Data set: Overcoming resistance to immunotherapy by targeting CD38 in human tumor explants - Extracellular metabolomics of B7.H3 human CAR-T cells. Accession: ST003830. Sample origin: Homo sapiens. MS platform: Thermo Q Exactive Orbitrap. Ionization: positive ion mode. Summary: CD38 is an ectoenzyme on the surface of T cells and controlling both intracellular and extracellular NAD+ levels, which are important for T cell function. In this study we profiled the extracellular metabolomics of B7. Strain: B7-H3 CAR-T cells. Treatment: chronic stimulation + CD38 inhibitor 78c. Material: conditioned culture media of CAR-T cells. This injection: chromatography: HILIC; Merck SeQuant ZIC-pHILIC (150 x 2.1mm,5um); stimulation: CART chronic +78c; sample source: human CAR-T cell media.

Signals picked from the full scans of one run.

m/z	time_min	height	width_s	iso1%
248.124	10.34	1.7e6	21	11
166.077	10.34	1.2e6	17	-
304.187	10.34	7.3e5	9	-
305.146	10.34	6.7e5	21	-
245.113	10.34	5.9e5	12	-
294.130	10.34	5.4e5	23	-
302.098	10.36	2.1e6	17	10
190.108	10.36	1.2e6	75	13
320.035	10.36	6.3e5	17	-
332.109	10.36	6.0e5	14	-
247.129	10.36	4.9e5	10	-
206.114	10.36	4.5e5	16	-
155.107	10.36	4.0e5	125	-
300.048	10.36	3.6e5	16	-
262.038	10.37	1.8e6	13	-
360.150	10.37	1.5e6	21	14
166.081	10.37	9.2e5	20	-
950.822	10.37	4.1e5	7	-
316.125	10.41	5.1e5	13	-
320.109	10.43	7.8e5	13	-
255.009	10.43	6.0e5	12	-
170.056	10.43	5.4e5	10	-
146.980	10.43	4.3e5	102	-
303.082	10.45	1.1e6	10	-
236.077	10.45	5.8e5	8	-
212.056	10.45	4.9e5	10	-
247.092	10.45	4.7e5	57	-
188.067	10.45	4.5e5	12	-
104.071	10.47	3.7e6	14	5
171.113	10.47	3.6e6	82	-
298.053	10.47	3.3e6	16	8
239.139	10.47	1.6e6	76	14
191.066	10.47	1.6e6	16	-
210.061	10.47	8.0e5	17	-
258.061	10.47	6.3e5	10	-
254.087	10.47	4.5e5	6	-
289.151	10.47	4.2e5	15	-
292.114	10.47	3.6e5	15	-
172.133	10.49	2.3e6	139	-
338.119	10.49	1.3e6	18	-
317.145	10.49	1.0e6	15	13
149.023	10.49	7.6e5	140	-
194.118	10.49	6.3e5	157	-
168.138	10.49	4.9e5	132	-
257.077	10.49	4.8e5	9	-
173.056	10.49	4.1e5	21	-
231.098	10.53	2.6e6	13	8
172.108	10.53	8.0e5	13	-
215.114	10.53	5.4e5	12	-
228.061	10.53	4.1e5	9	-
309.129	10.55	3.4e6	8	13
278.987	10.55	3.1e6	8	6
155.082	10.55	2.6e6	20	9
282.145	10.55	5.9e5	10	-
304.027	10.55	4.2e5	8	-
284.995	10.57	1.1e6	10	-
74.024	10.57	9.7e5	7	-
261.156	10.57	7.8e5	9	-
109.101	10.57	5.2e5	75	-
525.020	10.57	5.0e5	8	-
151.984	10.59	2.1e6	9	-
120.011	10.59	1.7e6	9	-
122.027	10.59	1.5e6	29	-
318.202	10.59	1.3e6	9	20
481.055	10.59	8.7e5	7	-
195.026	10.59	8.5e5	8	-
285.021	10.59	7.7e5	10	-
177.999	10.59	6.8e5	10	-
245.023	10.59	6.7e5	8	-
153.999	10.59	5.1e5	9	-
271.027	10.59	4.6e5	9	-
248.042	10.59	4.5e5	8	-
224.004	10.59	3.7e5	8	-
319.161	10.61	1.1e6	9	21
251.041	10.61	7.1e5	9	-
127.050	10.61	5.0e5	23	-
257.124	10.61	3.7e5	10	-
196.010	10.61	3.6e5	9	-
327.140	10.61	3.6e5	17	-
296.098	10.62	2.6e6	14	12
278.087	10.62	2.6e6	13	13
293.098	10.62	1.9e6	8	12
206.066	10.62	6.4e5	14	-
192.050	10.64	8.7e5	20	-
337.088	10.64	6.0e5	36	-
331.125	10.64	5.5e5	10	-
351.103	10.64	3.9e5	8	-
262.103	10.66	1.4e6	15	11
203.007	10.66	3.9e5	29	-
656.885	10.68	9.7e5	6	-
276.155	10.68	6.0e5	15	-
201.051	10.68	5.9e5	10	-
256.928	10.70	1.0e6	13	-
315.112	10.70	3.9e5	14	-
112.039	10.72	5.2e5	14	-
357.934	10.72	4.6e5	14	-
98.984	10.74	1.3e6	10	-
433.887	10.74	9.9e5	13	-
414.885	10.74	7.8e5	12	-
140.011	10.74	6.3e5	9	-
196.961	10.74	4.0e5	6	-
314.108	10.76	3.7e6	13	-
336.894	10.76	2.4e6	13	4
400.901	10.76	1.3e6	12	-
218.125	10.78	3.9e6	15	7
620.800	10.78	3.9e5	12	-
556.794	10.78	3.6e5	14	-
438.843	10.80	2.0e6	15	6
174.040	10.80	7.2e5	13	-
148.043	10.80	4.5e5	23	-
143.045	10.82	1.6e6	10	-
207.061	10.82	8.5e5	22	-
176.962	10.84	7.1e5	22	-
145.061	10.84	6.4e5	13	-
166.086	10.84	4.0e5	76	-
313.052	10.86	2.9e6	15	9
244.045	10.86	1.0e6	14	-
335.074	10.86	7.8e5	10	-
540.835	10.86	5.1e5	17	-
358.876	10.86	4.0e5	20	-
460.825	10.86	3.7e5	13	-
339.103	10.88	2.3e6	16	11
280.066	10.88	1.6e6	12	10
365.083	10.88	1.3e6	13	16
223.075	10.88	1.1e6	10	-
342.140	10.89	2.8e6	3	-
347.072	10.89	2.1e6	12	16
132.077	10.89	8.8e5	7	-
295.114	10.89	8.3e5	5	-
291.119	10.89	6.2e5	6	-
258.110	10.89	4.5e5	9	-
273.108	10.89	3.6e5	8	-
248.113	10.91	4.7e5	10	-
142.948	10.93	6.5e5	21	-
198.097	10.93	5.4e5	12	-
495.220	10.93	4.6e5	10	-
319.077	10.93	3.7e5	10	-
279.082	10.95	9.3e5	9	-
203.053	10.95	6.8e5	9	-
273.072	10.95	3.6e5	13	-
318.093	10.97	1.5e6	8	-
245.077	10.97	1.0e6	7	-
194.085	10.97	8.1e5	29	-
288.083	10.97	6.3e5	9	-
265.112	10.97	5.1e5	23	-
293.145	10.97	4.6e5	10	-
291.082	10.97	4.0e5	8	-
176.103	10.97	3.7e5	33	-
471.219	10.99	2.6e6	13	23
340.087	10.99	1.9e6	8	11
525.222	10.99	1.1e6	8	-
353.119	10.99	1.0e6	10	-
230.114	10.99	5.7e5	16	-
295.150	10.99	4.6e5	16	-
219.005	10.99	4.1e5	9	-
263.124	11.01	7.9e5	15	-
133.105	11.01	5.5e5	54	-
301.150	11.03	6.8e5	18	-
257.124	11.03	4.5e5	16	-
656.490	11.03	3.7e5	9	-
519.123	11.05	1.6e6	10	25
521.112	11.05	1.2e6	10	24
342.140	11.05	1.1e6	8	-
415.149	11.05	8.5e5	12	-
261.072	11.05	7.3e5	18	-
260.113	11.05	6.6e5	14	-
362.172	11.05	4.9e5	12	-
518.127	11.05	4.8e5	10	-
143.129	11.05	4.3e5	5	-
278.123	11.05	4.3e5	16	-
345.157	11.05	3.9e5	10	-
341.164	11.07	2.5e6	9	32
363.168	11.07	2.1e6	14	14
457.131	11.07	1.8e6	13	14
184.108	11.07	1.3e6	74	-
257.161	11.07	9.4e5	13	-
340.666	11.07	7.4e5	7	-
84.292	11.07	6.6e5	15	-
317.145	11.07	6.3e5	18	-
275.171	11.07	5.9e5	12	-
359.153	11.09	2.1e6	14	16
548.260	11.09	1.8e6	12	27
126.055	11.09	1.1e6	48	-
245.124	11.09	5.9e5	15	-
375.127	11.09	3.8e5	10	-
440.149	11.11	2.4e6	13	-
337.144	11.11	2.0e6	14	-
247.104	11.11	1.7e6	12	14
337.008	11.11	1.2e6	14	-
203.114	11.11	8.6e5	12	-
217.130	11.11	7.8e5	27	-
353.167	11.11	7.4e5	13	-
337.102	11.11	6.0e5	8	-
266.150	11.11	5.8e5	14	-
198.113	11.11	5.4e5	23	-
337.330	11.11	5.0e5	14	-
337.246	11.11	5.0e5	5	-
333.140	11.11	4.2e5	18	-
337.205	11.13	1.3e6	12	-
110.060	11.13	9.9e5	43	-
